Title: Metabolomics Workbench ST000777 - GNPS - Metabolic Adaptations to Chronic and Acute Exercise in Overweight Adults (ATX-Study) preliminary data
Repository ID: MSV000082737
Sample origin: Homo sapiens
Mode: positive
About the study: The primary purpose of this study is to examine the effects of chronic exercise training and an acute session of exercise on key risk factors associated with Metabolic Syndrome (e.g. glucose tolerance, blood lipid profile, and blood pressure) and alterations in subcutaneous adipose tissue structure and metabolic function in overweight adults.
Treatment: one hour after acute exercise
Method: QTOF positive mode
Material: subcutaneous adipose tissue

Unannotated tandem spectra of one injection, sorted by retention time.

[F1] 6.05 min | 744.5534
mass/charge	rel_int [%]
184.073	22
685.418	4
744.552	100

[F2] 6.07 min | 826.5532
mass/charge	rel_int [%]
457.204	4
459.208	20
546.235	7
579.543	19
627.529	54
641.533	10
739.460	100
739.592	5
826.548	23

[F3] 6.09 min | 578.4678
mass/charge	rel_int [%]
283.227	95
335.260	64
414.271	29
416.378	12
511.201	14
527.228	23
543.438	100
561.432	48
561.457	32
561.487	34

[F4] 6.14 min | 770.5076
mass/charge	rel_int [%]
184.072	11
327.290	1
328.294	2
579.535	15
580.538	27
581.538	100
711.432	4
752.543	2
753.552	14

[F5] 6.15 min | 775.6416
mass/charge	rel_int [%]
184.074	23
699.577	1
717.589	100
775.642	16

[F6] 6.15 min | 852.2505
mass/charge	rel_int [%]
355.067	21
357.068	12
371.097	21
372.104	8
373.097	11
431.086	12
445.127	8
505.111	7
817.220	19
852.253	100

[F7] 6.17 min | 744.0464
mass/charge	rel_int [%]
86.101	3
184.074	40
185.082	10
360.973	5
458.234	5
476.315	4
478.330	5
516.511	16
534.520	8
744.047	100

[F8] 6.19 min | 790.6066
mass/charge	rel_int [%]
184.073	25
579.540	2
603.537	3
604.539	3
605.545	34
732.552	100
732.638	1

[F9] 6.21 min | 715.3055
mass/charge	rel_int [%]
184.073	100

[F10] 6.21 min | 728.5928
mass/charge	rel_int [%]
184.073	82
556.490	30
556.516	12
587.495	29
587.520	23
669.448	41
680.494	66
717.576	100
718.575	25
718.621	14

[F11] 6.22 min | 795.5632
mass/charge	rel_int [%]
184.075	6
185.081	2
202.977	2
262.049	24
417.949	2
525.255	3
579.531	44
606.552	7
778.574	13
795.569	100

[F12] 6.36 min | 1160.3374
mass/charge	rel_int [%]
721.477	7
722.480	9
723.486	5
758.576	9
759.581	4
780.551	83
781.552	62
782.551	14
804.551	7
1160.326	100

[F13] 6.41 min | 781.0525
mass/charge	rel_int [%]
146.981	14
575.504	26
576.507	3
597.486	94
598.485	12
721.477	100
722.475	19
781.053	14

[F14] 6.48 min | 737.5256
mass/charge	rel_int [%]
159.120	3
179.103	2
281.305	2
347.209	7
360.259	7
361.262	8
362.271	7
579.510	2
579.539	6
737.531	100

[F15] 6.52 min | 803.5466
mass/charge	rel_int [%]
184.078	6
301.156	3
413.267	100
716.436	2
716.552	8
716.592	10
743.573	3
803.552	39

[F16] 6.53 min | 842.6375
mass/charge	rel_int [%]
184.073	13
413.263	3
657.574	3
757.564	1
780.479	2
783.580	1
784.582	100
842.640	20

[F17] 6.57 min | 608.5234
mass/charge	rel_int [%]
88.113	8
139.077	7
165.091	7
403.359	7
427.363	10
429.371	17
445.370	100
533.485	7
591.577	8
608.522	43

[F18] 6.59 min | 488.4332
mass/charge	rel_int [%]
59.062	6
164.082	2
164.093	2
165.089	6
205.118	2
430.381	100
471.325	4
471.342	5
488.435	32

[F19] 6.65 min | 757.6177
mass/charge	rel_int [%]
146.981	2
184.073	35
552.508	4
572.403	2
573.486	4
574.487	10
616.515	2
698.481	25
739.601	2
757.617	100

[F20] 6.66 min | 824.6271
mass/charge	rel_int [%]
184.074	13
345.195	2
725.529	6
762.472	9
763.485	3
764.454	4
764.483	11
764.553	2
766.573	100
824.623	24

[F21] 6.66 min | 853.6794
mass/charge	rel_int [%]
184.076	12
628.525	3
766.573	100
795.570	2
795.594	14

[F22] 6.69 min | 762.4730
mass/charge	rel_int [%]
184.073	77
185.075	18
186.077	7
355.070	3
431.086	4
577.524	12
719.414	4
719.446	8
762.480	100

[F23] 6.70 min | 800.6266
mass/charge	rel_int [%]
184.073	14
740.483	3
742.573	100
800.622	20

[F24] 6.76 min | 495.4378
mass/charge	rel_int [%]
413.265	63
413.288	12
495.444	100

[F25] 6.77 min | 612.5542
mass/charge	rel_int [%]
100.115	20
612.561	100

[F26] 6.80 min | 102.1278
mass/charge	rel_int [%]
58.069	1
60.047	25
60.084	24
102.129	100

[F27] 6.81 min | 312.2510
mass/charge	rel_int [%]
73.030	32
121.068	3
133.092	10
183.100	28
221.107	13
239.150	48
267.144	24
295.137	10
312.253	100

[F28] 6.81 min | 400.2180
mass/charge	rel_int [%]
73.032	12
89.063	10
133.090	25
165.092	5
271.160	60
321.217	82
327.211	20
355.193	21
383.280	100

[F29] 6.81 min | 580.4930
mass/charge	rel_int [%]
191.107	18
247.173	15
275.172	54
293.178	45
339.280	12
517.441	45
517.471	45
563.457	61
563.470	53
580.489	100

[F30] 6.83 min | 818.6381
mass/charge	rel_int [%]
184.073	18
633.577	11
635.517	1
758.526	2
759.515	3
759.537	1
760.583	100

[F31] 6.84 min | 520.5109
mass/charge	rel_int [%]
59.067	6
129.103	6
264.271	100

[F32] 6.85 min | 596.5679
mass/charge	rel_int [%]
59.063	16
127.112	6
161.133	5
299.224	23
381.300	7
407.324	11
463.382	8
491.401	6
579.462	9
596.569	100

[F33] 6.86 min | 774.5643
mass/charge	rel_int [%]
184.071	95
186.078	24
383.254	12
504.323	13
715.486	40
715.523	32
731.471	100
731.520	32
766.568	16
766.596	25

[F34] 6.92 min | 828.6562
mass/charge	rel_int [%]
184.073	9
604.554	6
628.521	3
741.456	3
768.473	3
768.491	6
769.510	15
770.545	4
770.603	100
828.656	10

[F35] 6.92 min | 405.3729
mass/charge	rel_int [%]
59.062	1
127.078	1
139.072	4
149.026	8
181.120	5
209.153	1
256.966	8
405.373	100

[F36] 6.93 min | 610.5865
mass/charge	rel_int [%]
59.063	10
283.261	3
311.284	1
311.306	1
517.463	3
534.520	4
593.466	3
593.513	1
610.584	100

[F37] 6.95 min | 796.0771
mass/charge	rel_int [%]
184.073	100
185.076	15
625.488	3
654.560	19
724.498	3
736.540	5
782.574	12
783.583	11
786.613	9
787.603	7

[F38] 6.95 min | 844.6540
mass/charge	rel_int [%]
184.074	12
659.595	3
784.504	1
786.598	100
844.652	29

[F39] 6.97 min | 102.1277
mass/charge	rel_int [%]
53.005	1
58.069	1
60.048	20
60.085	28
102.130	100

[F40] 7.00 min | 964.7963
mass/charge	rel_int [%]
413.266	18
573.538	2
574.516	100
964.792	43

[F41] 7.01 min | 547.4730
mass/charge	rel_int [%]
69.075	2
95.087	4
263.234	3
305.133	4
547.469	100

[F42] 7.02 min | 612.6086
mass/charge	rel_int [%]
59.064	53
60.064	12
264.270	52
265.274	6
517.457	30
535.505	49
535.528	36
536.542	18
553.512	19
553.538	100

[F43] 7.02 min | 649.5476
mass/charge	rel_int [%]
88.112	26
562.397	100

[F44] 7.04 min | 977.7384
mass/charge	rel_int [%]
413.267	59
586.479	7
587.460	100
587.493	4
587.568	26

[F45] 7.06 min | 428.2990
mass/charge	rel_int [%]
100.110	2
102.127	8
121.063	2
165.089	7
271.141	5
271.155	21
277.229	5
299.158	14
411.280	15
428.300	100

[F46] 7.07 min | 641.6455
mass/charge	rel_int [%]
88.114	33
89.119	8
264.265	11
265.283	3
534.516	8
536.523	12
536.544	1
553.526	3
553.549	7
641.645	100

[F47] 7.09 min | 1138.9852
mass/charge	rel_int [%]
534.524	3
574.517	100
575.514	2
586.450	1
587.467	35
587.549	26
786.596	2
1138.994	41

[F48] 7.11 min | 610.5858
mass/charge	rel_int [%]
59.063	16
311.259	2
312.261	4
313.266	2
338.278	4
339.279	3
534.522	4
575.492	11
593.500	3
610.586	100

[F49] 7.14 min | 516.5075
mass/charge	rel_int [%]
121.072	3
147.078	4
165.090	2
177.107	3
177.114	5
209.114	8
264.268	100
277.219	8
359.207	18
471.344	8

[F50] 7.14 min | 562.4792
mass/charge	rel_int [%]
133.087	2
201.093	1
264.262	2
471.380	4
517.456	100
517.492	9
527.452	24
547.480	4

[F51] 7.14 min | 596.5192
mass/charge	rel_int [%]
277.179	9
299.258	18
337.269	26
519.478	100
529.459	14
547.466	40
547.489	13
561.481	35
579.504	45
596.521	80

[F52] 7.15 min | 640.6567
mass/charge	rel_int [%]
88.113	100
89.115	14
264.271	29
265.273	13
534.525	26
535.522	37
535.539	26
552.540	8
553.554	14
605.520	9

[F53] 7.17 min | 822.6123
mass/charge	rel_int [%]
184.070	100
184.088	46
307.300	24
549.482	48
579.534	65
723.535	37
759.507	37
762.472	56
764.572	38
764.607	38

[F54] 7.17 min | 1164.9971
mass/charge	rel_int [%]
574.516	100
613.480	78
1165.005	62

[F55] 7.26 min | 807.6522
mass/charge	rel_int [%]
507.359	2
508.369	3
579.533	100
580.541	4
624.568	6
720.552	62
720.657	2
748.563	7
772.625	4
807.649	100

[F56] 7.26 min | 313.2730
mass/charge	rel_int [%]
57.073	12
91.056	82
121.032	7
134.093	8
149.025	100
183.099	8
184.113	9
205.082	15
240.155	15
313.273	80

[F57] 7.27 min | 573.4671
mass/charge	rel_int [%]
59.059	2
59.068	2
468.427	13
500.441	47
573.474	100

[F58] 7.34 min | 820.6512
mass/charge	rel_int [%]
184.074	14
762.599	100
820.643	33

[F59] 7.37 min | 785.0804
mass/charge	rel_int [%]
146.982	16
184.071	15
455.256	6
579.532	41
601.516	76
602.512	4
725.507	100
726.512	17
785.080	8

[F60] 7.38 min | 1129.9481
mass/charge	rel_int [%]
537.395	1
563.464	29
589.478	100
1129.950	28

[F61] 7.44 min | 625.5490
mass/charge	rel_int [%]
59.065	100
327.257	63
328.261	66
354.283	25
408.321	68
435.338	33
436.359	38
491.412	29
492.416	29
520.446	100

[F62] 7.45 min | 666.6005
mass/charge	rel_int [%]
83.089	3
100.113	29
293.185	2
294.191	2
322.213	2
606.438	8
606.460	4
610.393	3
631.533	3
666.598	100

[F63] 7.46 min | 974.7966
mass/charge	rel_int [%]
149.024	19
261.149	8
311.261	9
313.276	12
391.283	100
549.488	51
567.502	7
584.520	34
957.614	6
974.785	19

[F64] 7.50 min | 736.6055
mass/charge	rel_int [%]
439.338	8
465.355	9
491.374	10
547.466	11
595.549	10
611.258	6
676.458	8
676.518	6
701.570	9
736.595	100

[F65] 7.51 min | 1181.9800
mass/charge	rel_int [%]
589.478	37
589.552	1
615.495	100
1181.980	24

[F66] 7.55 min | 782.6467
mass/charge	rel_int [%]
184.073	11
227.128	11
309.279	8
483.365	21
491.371	12
509.382	26
577.516	17
615.488	4
747.614	23
782.636	100

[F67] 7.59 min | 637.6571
mass/charge	rel_int [%]
245.223	1
263.239	2
264.242	1
265.253	1
337.274	24
338.277	34
339.290	33
340.293	36
602.521	100
620.531	28

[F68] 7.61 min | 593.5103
mass/charge	rel_int [%]
239.243	6
263.234	4
311.259	5
313.276	34
337.272	18
337.289	4
339.286	5
575.504	100
575.551	16
593.510	79

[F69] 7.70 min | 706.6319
mass/charge	rel_int [%]
57.080	2
88.077	2
88.114	39
100.116	11
184.073	24
316.186	6
334.168	3
565.545	10
565.561	14
706.640	100

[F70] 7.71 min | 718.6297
mass/charge	rel_int [%]
100.113	22
184.073	9
319.194	3
320.203	2
321.210	1
322.214	1
603.537	2
611.252	1
658.477	10
718.628	100

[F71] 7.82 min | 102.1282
mass/charge	rel_int [%]
53.006	1
58.067	2
59.900	1
60.048	22
60.084	28
74.100	1
102.129	100

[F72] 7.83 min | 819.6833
mass/charge	rel_int [%]
429.237	52
634.582	13
636.635	5
715.455	5
732.590	7
745.519	11
759.470	17
760.620	9
817.573	11
819.683	100

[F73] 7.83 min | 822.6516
mass/charge	rel_int [%]
184.071	100
193.127	24
523.382	30
639.591	22
762.453	24
762.480	48
763.574	36
764.598	97
776.583	49
786.523	49

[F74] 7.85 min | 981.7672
mass/charge	rel_int [%]
301.141	2
413.266	100
591.493	47
981.766	95

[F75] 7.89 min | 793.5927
mass/charge	rel_int [%]
184.070	7
496.362	7
522.379	9
574.501	8
617.515	10
733.454	6
734.613	7
744.589	12
758.631	6
793.588	100

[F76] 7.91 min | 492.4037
mass/charge	rel_int [%]
88.116	5
102.129	100
307.112	7
363.171	14
363.180	7
411.100	9
419.213	5
419.237	9
475.290	16
492.401	74

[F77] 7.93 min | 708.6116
mass/charge	rel_int [%]
88.115	8
100.114	6
114.064	5
310.169	15
336.183	57
384.206	13
392.206	10
648.451	100
663.454	13
708.613	55

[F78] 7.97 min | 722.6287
mass/charge	rel_int [%]
88.114	19
102.130	4
321.205	4
423.308	4
491.408	9
575.498	7
581.551	4
603.527	7
607.574	3
722.629	100

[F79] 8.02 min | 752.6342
mass/charge	rel_int [%]
439.381	15
479.371	13
507.402	8
535.435	10
563.464	8
577.514	11
591.498	10
667.528	20
735.610	12
752.627	100

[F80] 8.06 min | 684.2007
mass/charge	rel_int [%]
147.066	2
207.033	2
221.085	4
267.000	3
281.050	3
341.018	16
355.070	8
400.988	2
429.088	22
684.200	100

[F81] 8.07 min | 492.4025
mass/charge	rel_int [%]
101.108	4
102.129	100
251.047	8
307.100	4
363.163	9
363.183	5
411.092	6
419.237	6
475.290	6
492.400	90

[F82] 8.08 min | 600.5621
mass/charge	rel_int [%]
299.259	5
313.273	11
327.287	12
341.306	5
383.316	3
415.251	4
439.376	3
565.516	37
583.531	3
600.566	100

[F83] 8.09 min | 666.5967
mass/charge	rel_int [%]
88.114	6
311.297	5
339.296	5
341.298	4
366.308	7
367.315	5
369.297	5
631.557	27
649.571	11
666.597	100

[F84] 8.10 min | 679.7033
mass/charge	rel_int [%]
59.064	13
381.299	58
382.304	63
407.312	47
408.320	61
490.395	42
492.411	40
573.484	16
574.489	100
662.541	27

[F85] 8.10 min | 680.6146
mass/charge	rel_int [%]
382.303	7
407.322	6
408.320	7
439.204	5
491.401	6
495.264	24
551.329	28
575.504	6
607.390	34
663.452	100

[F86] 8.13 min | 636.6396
mass/charge	rel_int [%]
59.068	11
337.277	12
339.290	7
554.441	22
554.460	31
554.478	5
601.522	60
619.541	10
619.576	5
636.633	100

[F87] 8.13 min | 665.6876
mass/charge	rel_int [%]
337.275	20
338.278	19
339.289	10
340.294	7
365.305	7
366.306	9
367.322	19
368.324	24
630.552	100
648.563	24

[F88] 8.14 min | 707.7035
mass/charge	rel_int [%]
88.113	15
88.117	13
184.073	15
185.072	15
309.198	13
317.209	52
321.212	100
377.240	14
411.326	15
647.477	60

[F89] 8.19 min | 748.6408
mass/charge	rel_int [%]
88.113	17
184.074	4
491.395	2
491.419	1
519.447	5
531.397	1
547.474	2
573.490	2
607.560	7
748.637	100

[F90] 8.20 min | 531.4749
mass/charge	rel_int [%]
107.052	30
149.059	13
407.392	6
407.409	6
419.349	56
458.407	23
475.426	6
531.482	100

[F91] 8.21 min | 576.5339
mass/charge	rel_int [%]
102.133	1
133.088	3
165.099	14
277.221	9
559.376	11
559.404	19
576.529	100

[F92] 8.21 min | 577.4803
mass/charge	rel_int [%]
413.272	100
517.446	42
517.467	28

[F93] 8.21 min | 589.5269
mass/charge	rel_int [%]
59.062	100

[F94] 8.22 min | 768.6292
mass/charge	rel_int [%]
184.075	6
469.352	5
495.373	20
497.382	15
523.398	4
530.429	10
549.491	11
579.540	10
751.611	4
768.620	100

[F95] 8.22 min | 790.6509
mass/charge	rel_int [%]
184.073	9
491.371	10
493.387	7
517.386	9
575.498	4
601.517	5
605.549	28
730.438	2
773.622	3
790.639	100

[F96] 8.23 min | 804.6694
mass/charge	rel_int [%]
413.266	73
414.269	67
493.421	6
507.406	6
519.440	6
605.556	6
615.507	8
769.628	9
787.644	5
804.666	100

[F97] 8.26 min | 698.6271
mass/charge	rel_int [%]
88.114	25
439.389	3
467.415	19
495.453	6
551.500	3
579.520	3
698.622	100

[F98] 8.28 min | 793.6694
mass/charge	rel_int [%]
59.064	3
184.073	3
493.382	3
493.411	3
494.386	14
519.392	3
604.537	5
608.554	4
733.580	7
793.665	100

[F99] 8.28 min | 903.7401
mass/charge	rel_int [%]
603.549	13
604.530	6
604.553	6
606.541	4
614.485	8
816.655	12
816.714	7
843.576	4
868.711	11
903.733	100

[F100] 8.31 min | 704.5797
mass/charge	rel_int [%]
261.221	5
383.316	6
405.297	8
407.319	10
409.333	11
487.388	3
599.504	16
619.535	8
687.548	9
704.576	100

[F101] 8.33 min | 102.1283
mass/charge	rel_int [%]
53.007	1
57.073	1
58.069	3
60.048	26
60.084	32
72.081	1
74.098	1
102.130	100

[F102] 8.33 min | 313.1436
mass/charge	rel_int [%]
73.030	15
91.057	59
93.039	4
149.025	100
205.082	50

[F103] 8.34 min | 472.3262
mass/charge	rel_int [%]
315.162	2
315.182	14
427.315	36
472.322	100

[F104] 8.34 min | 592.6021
mass/charge	rel_int [%]
102.127	1
109.101	1
252.268	3
266.283	25
280.298	1
284.292	6
326.342	11
340.356	2
574.587	43
592.598	100

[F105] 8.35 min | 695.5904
mass/charge	rel_int [%]
59.063	10
295.201	2
323.223	3
379.254	1
489.400	1
579.520	2
580.538	59
580.854	1
635.489	8
695.586	100

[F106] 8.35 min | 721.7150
mass/charge	rel_int [%]
59.063	49
321.209	18
579.537	20
580.533	100
604.601	34
620.528	33
622.609	16
661.498	25
661.514	58
721.716	50

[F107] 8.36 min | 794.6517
mass/charge	rel_int [%]
184.072	50
495.361	35
495.386	57
519.433	38
521.378	67
521.403	36
575.497	100
577.512	81
603.543	46
759.653	71

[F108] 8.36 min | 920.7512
mass/charge	rel_int [%]
489.354	5
575.501	12
589.474	4
613.474	3
629.472	3
745.595	14
838.675	5
869.718	5
885.716	5
920.748	100

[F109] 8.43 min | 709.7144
mass/charge	rel_int [%]
88.113	29
264.274	5
383.317	6
453.297	14
604.599	24
621.487	9
622.615	11
649.505	5
664.457	8
709.715	100

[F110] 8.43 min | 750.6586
mass/charge	rel_int [%]
88.113	44
491.411	5
493.423	1
519.440	12
521.453	1
523.465	2
547.470	4
549.486	1
733.579	2
750.655	100

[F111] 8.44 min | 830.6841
mass/charge	rel_int [%]
519.439	6
533.424	11
559.452	3
573.477	3
575.509	4
585.451	3
613.483	14
795.657	8
813.669	16
830.677	100

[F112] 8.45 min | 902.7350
mass/charge	rel_int [%]
575.500	10
589.490	4
601.520	4
603.456	4
603.534	8
629.467	6
631.482	7
815.692	8
867.709	12
902.746	100

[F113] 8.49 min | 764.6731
mass/charge	rel_int [%]
100.113	3
102.129	52
184.073	10
185.076	3
383.325	2
579.535	34
704.524	2
704.592	3
747.572	2
764.671	100

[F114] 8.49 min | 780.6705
mass/charge	rel_int [%]
467.406	12
493.423	13
507.402	13
521.466	8
523.477	12
535.435	10
563.471	18
591.500	14
763.629	13
780.673	100

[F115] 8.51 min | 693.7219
mass/charge	rel_int [%]
88.114	36
262.254	2
266.284	2
578.512	1
588.594	2
588.617	1
606.616	16
630.620	2
648.621	2
693.720	100

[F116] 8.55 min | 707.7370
mass/charge	rel_int [%]
407.316	47
408.319	62
409.331	38
410.334	65
490.396	13
520.445	12
574.490	12
601.518	14
602.522	100
690.573	22

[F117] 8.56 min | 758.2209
mass/charge	rel_int [%]
147.064	2
207.033	2
221.084	4
281.051	15
341.017	7
355.074	4
415.034	6
429.089	8
503.108	11
758.220	100

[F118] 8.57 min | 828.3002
mass/charge	rel_int [%]
88.114	31
545.372	3
828.294	100
